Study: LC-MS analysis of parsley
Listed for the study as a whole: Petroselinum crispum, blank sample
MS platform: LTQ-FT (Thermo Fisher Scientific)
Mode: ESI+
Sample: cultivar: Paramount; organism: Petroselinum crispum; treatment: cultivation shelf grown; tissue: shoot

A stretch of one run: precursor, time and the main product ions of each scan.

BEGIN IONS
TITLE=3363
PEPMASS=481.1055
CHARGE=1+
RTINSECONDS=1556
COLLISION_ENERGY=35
352.138 100
353.213 76
464.315 8
463.185 7
335.150 3
END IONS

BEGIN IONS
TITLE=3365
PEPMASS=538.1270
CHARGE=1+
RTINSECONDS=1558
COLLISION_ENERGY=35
334.032 100
409.055 77
520.262 13
306.105 12
230.963 6
317.078 6
END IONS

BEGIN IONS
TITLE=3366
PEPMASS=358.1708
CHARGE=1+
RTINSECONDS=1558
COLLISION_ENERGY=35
340.337 100
295.020 19
341.167 9
151.069 8
314.281 8
316.859 5
196.178 5
313.194 3
END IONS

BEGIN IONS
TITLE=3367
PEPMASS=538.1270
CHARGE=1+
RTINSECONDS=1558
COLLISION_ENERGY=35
411.167 100
336.045 66
335.114 22
410.055 18
334.094 15
308.143 9
522.329 8
409.114 8
521.661 6
465.230 6
393.225 3
END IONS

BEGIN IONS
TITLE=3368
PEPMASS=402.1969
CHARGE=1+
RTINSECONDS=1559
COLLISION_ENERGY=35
222.907 100
324.897 45
163.018 28
393.870 25
270.124 15
340.390 13
385.277 13
144.977 8
286.231 4
277.137 4
395.753 4
358.315 3
387.418 3
END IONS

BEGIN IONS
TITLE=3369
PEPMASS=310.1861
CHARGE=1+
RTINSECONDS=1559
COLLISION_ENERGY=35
292.031 100
181.067 11
212.989 8
301.228 5
264.131 4
235.121 4
250.121 4
225.010 4
165.017 3
113.016 3
END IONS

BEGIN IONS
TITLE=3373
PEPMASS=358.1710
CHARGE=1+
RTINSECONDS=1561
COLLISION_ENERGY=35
295.025 100
151.066 32
304.861 12
208.924 12
308.005 10
106.146 8
196.079 8
296.059 7
268.797 7
344.217 6
214.977 6
330.923 6
115.055 5
102.048 5
321.182 5
107.062 5
142.963 5
315.022 4
152.008 4
235.927 4
313.061 4
334.693 4
341.975 3
178.162 3
END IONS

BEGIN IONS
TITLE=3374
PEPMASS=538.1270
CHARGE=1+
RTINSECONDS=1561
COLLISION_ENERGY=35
410.157 100
336.033 95
335.049 92
411.207 87
334.089 62
409.206 45
521.207 19
522.265 13
308.057 10
307.131 8
231.043 8
306.074 6
319.107 5
233.082 4
318.163 4
465.239 4
232.072 4
END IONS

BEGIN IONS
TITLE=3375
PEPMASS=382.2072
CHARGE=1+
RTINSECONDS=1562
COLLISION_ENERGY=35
346.722 100
293.037 100
167.028 94
213.229 90
364.128 69
270.874 49
311.204 41
336.026 33
214.174 31
266.218 28
337.172 26
316.181 20
279.800 17
317.711 16
373.361 15
294.182 14
298.104 13
177.134 12
324.156 11
238.044 10
319.318 10
157.157 10
151.009 10
126.151 9
285.747 9
274.997 9
257.103 8
201.191 8
END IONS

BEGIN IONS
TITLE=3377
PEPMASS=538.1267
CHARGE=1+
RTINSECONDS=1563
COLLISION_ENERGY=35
334.073 100
409.088 76
306.105 11
520.194 11
231.121 6
317.176 4
END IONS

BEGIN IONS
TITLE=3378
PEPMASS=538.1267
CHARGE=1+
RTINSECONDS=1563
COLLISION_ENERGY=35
334.123 100
409.125 79
410.090 43
335.171 42
521.196 9
520.203 9
306.138 8
231.080 5
307.182 5
317.143 4
END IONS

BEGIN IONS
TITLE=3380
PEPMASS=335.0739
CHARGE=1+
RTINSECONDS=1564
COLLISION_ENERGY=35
172.024 100
173.068 12
317.096 9
307.122 3
END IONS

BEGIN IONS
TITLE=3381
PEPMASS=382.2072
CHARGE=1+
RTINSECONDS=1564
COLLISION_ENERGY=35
213.088 100
167.031 63
364.243 59
214.094 49
293.077 37
328.902 30
311.252 26
354.695 26
373.085 24
220.151 23
175.024 23
299.345 22
149.008 20
346.132 20
169.081 16
346.918 16
337.392 15
361.715 14
310.339 14
209.113 12
284.357 11
294.106 10
162.794 10
338.034 9
256.739 8
352.125 8
119.999 8
224.197 7
END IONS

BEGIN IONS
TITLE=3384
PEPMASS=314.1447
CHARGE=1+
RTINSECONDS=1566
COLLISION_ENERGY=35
296.850 100
134.933 25
296.050 18
END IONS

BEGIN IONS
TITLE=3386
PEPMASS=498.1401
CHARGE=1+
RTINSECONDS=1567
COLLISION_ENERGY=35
438.008 100
336.075 45
276.104 16
378.072 15
360.151 3
END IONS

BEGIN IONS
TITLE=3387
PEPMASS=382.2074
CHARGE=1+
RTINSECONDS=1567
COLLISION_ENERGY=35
213.123 100
166.941 84
354.437 68
214.173 61
364.137 57
311.130 55
346.766 48
365.328 40
220.073 35
266.271 29
265.278 23
148.931 22
206.976 19
328.942 18
121.017 17
316.249 16
250.228 16
145.074 14
131.033 13
260.932 13
267.134 11
231.188 11
271.331 10
276.189 10
357.792 9
345.801 9
319.013 8
292.875 8
END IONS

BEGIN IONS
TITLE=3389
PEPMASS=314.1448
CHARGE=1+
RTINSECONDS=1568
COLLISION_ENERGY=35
296.747 100
134.971 18
END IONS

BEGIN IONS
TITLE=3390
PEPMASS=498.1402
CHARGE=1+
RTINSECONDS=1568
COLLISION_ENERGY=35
438.111 100
336.006 32
276.032 15
378.206 12
360.126 6
END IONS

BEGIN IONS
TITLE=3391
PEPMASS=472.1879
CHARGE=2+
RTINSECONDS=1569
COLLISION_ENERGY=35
244.035 100
324.245 99
463.573 94
383.079 74
453.308 65
454.301 62
446.961 62
231.229 47
204.328 45
325.030 45
393.704 42
557.254 35
806.617 26
END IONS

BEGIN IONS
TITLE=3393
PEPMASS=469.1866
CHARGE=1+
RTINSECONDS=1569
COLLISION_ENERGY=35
409.124 100
307.135 56
349.003 45
451.035 38
367.002 28
391.060 26
293.065 25
247.210 18
331.238 14
424.203 10
337.064 6
365.296 6
264.803 6
353.341 5
374.094 5
251.728 5
145.136 5
219.032 5
380.405 5
360.849 4
285.308 4
335.097 3
END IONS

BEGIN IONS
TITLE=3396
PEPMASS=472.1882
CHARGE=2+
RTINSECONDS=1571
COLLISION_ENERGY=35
454.050 100
361.283 57
406.539 33
310.254 28
499.321 26
418.247 25
338.996 22
450.531 19
437.179 17
439.416 15
156.267 11
END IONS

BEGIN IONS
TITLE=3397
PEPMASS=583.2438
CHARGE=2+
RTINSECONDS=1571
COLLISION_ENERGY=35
565.365 100
571.778 83
489.324 82
360.953 79
334.008 67
334.993 64
421.423 60
881.770 59
471.745 54
561.612 53
732.988 51
422.741 51
563.206 48
375.220 47
490.490 46
539.954 46
435.275 45
919.770 42
508.151 40
479.257 40
443.301 40
390.015 38
416.142 37
521.389 37
574.898 35
352.165 35
462.018 32
306.176 32
END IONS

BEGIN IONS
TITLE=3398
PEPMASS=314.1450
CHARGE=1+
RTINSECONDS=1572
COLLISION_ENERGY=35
296.838 100
134.894 20
296.061 16
END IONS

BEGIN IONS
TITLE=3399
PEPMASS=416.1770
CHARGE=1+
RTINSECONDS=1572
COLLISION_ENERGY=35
338.989 100
320.788 59
338.302 16
399.012 13
397.400 6
162.808 5
398.252 5
152.021 3
END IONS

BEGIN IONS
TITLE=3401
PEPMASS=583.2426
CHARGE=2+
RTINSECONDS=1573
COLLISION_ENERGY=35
334.202 100
565.501 85
501.148 79
683.320 65
479.299 61
409.092 60
603.503 57
532.678 47
517.828 41
403.487 40
368.602 40
393.564 38
377.469 38
673.370 34
547.251 32
435.037 32
543.435 30
336.036 29
402.397 25
454.405 25
317.002 25
407.426 25
379.497 25
942.197 23
470.681 23
212.165 23
421.072 21
375.195 19
END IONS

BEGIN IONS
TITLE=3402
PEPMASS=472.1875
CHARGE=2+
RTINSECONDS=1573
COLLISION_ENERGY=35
406.713 100
361.065 95
499.286 74
412.416 68
310.390 56
457.577 52
246.158 44
325.141 41
458.817 37
174.959 33
270.138 33
454.466 30
425.338 30
342.231 25
END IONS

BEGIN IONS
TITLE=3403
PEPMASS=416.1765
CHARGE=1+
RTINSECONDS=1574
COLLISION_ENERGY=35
339.083 100
320.811 61
398.702 17
162.942 7
398.066 4
397.306 3
END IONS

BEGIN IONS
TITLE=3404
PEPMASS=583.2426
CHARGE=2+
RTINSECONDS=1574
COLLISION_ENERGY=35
471.895 100
361.166 90
479.140 59
566.052 34
516.800 32
565.450 29
407.346 26
502.676 25
493.590 23
570.827 21
494.443 19
339.369 18
664.063 16
352.683 15
553.707 15
409.224 13
273.016 12
455.207 12
349.251 11
688.510 11
405.124 11
662.832 10
563.383 10
543.735 10
360.246 9
491.320 9
306.107 9
556.403 9
END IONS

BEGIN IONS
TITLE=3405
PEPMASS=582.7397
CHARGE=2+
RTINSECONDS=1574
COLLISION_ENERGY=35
334.158 100
450.079 83
306.100 60
564.038 36
231.003 35
565.245 34
555.690 29
236.166 21
658.820 19
536.378 18
420.410 16
352.368 15
407.526 14
376.343 14
518.990 13
360.236 13
263.046 13
254.346 12
401.426 11
359.021 11
389.927 10
507.066 10
562.074 10
517.309 9
309.257 9
435.234 9
538.528 9
255.931 8
END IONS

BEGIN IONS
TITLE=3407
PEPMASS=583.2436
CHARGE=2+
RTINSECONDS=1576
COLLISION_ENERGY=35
361.081 100
565.322 71
564.542 58
450.488 51
334.167 35
522.995 30
538.587 28
454.704 25
427.535 21
334.891 21
537.505 18
411.978 18
377.578 18
402.622 17
801.699 17
321.054 16
553.191 15
416.169 13
546.184 13
520.412 12
712.603 12
400.210 12
566.508 11
210.868 11
470.192 10
508.279 10
407.442 10
396.785 10
END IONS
